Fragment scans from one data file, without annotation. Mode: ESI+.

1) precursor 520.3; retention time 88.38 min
peak_list = {
    184.1: 100.0,
    502.5: 52.2
}

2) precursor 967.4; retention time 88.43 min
peak_list = {
    967.4: 100.0,
    910.7: 10.3
}

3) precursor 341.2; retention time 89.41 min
peak_list = {
    323.2: 100.0,
    247.3: 5.3
}

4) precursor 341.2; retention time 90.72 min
peak_list = {
    323.2: 100.0,
    247.0: 14.0,
    229.1: 11.4,
    305.1: 6.3
}

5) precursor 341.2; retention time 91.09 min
peak_list = {
    323.2: 100.0,
    229.1: 9.4,
    247.1: 9.4,
    305.3: 6.9,
    169.0: 4.2
}

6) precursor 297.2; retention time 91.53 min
peak_list = {
    279.2: 100.0,
    237.2: 13.3,
    239.2: 12.2,
    197.0: 8.6,
    221.1: 8.5,
    139.0: 5.9
}

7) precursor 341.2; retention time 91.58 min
peak_list = {
    323.2: 100.0,
    247.1: 10.4,
    142.9: 7.1,
    229.1: 6.4,
    295.3: 5.3,
    169.1: 5.3,
    173.0: 5.2,
    305.2: 4.5,
    159.0: 4.4
}

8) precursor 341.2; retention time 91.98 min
peak_list = {
    323.2: 100.0,
    247.1: 10.4,
    173.0: 10.3,
    229.1: 8.5,
    305.3: 5.3,
    299.2: 4.8,
    169.0: 4.6,
    187.2: 4.4,
    157.0: 4.3
}

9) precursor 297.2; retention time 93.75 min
peak_list = {
    279.2: 100.0,
    239.2: 10.9,
    139.0: 8.8,
    153.0: 5.8,
    237.2: 5.1,
    197.0: 4.2
}

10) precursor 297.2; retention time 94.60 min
peak_list = {
    279.2: 100.0,
    239.3: 17.9,
    139.0: 6.6,
    197.1: 4.7,
    261.3: 4.1
}

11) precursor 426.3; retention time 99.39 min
peak_list = {
    408.3: 100.0,
    409.1: 27.6,
    270.4: 22.9,
    181.0: 21.6,
    304.2: 18.3,
    237.0: 18.2,
    287.2: 17.2,
    281.1: 17.1,
    342.3: 16.4,
    398.9: 15.3,
    156.8: 14.8,
    380.3: 14.2,
    328.3: 13.6,
    355.9: 12.2,
    263.2: 11.6,
    341.4: 11.5,
    339.4: 11.1,
    165.2: 10.5,
    391.0: 10.2,
    366.5: 10.1,
    297.1: 10.0,
    179.0: 8.8,
    136.8: 8.8,
    245.2: 8.7,
    171.8: 7.9,
    359.4: 7.7,
    151.0: 7.3,
    417.7: 7.1
}

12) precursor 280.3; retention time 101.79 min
peak_list = {
    263.2: 100.0,
    245.3: 58.8,
    149.0: 5.4,
    249.0: 5.0,
    184.2: 4.6,
    170.1: 4.2
}

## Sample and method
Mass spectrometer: LTQ-FT
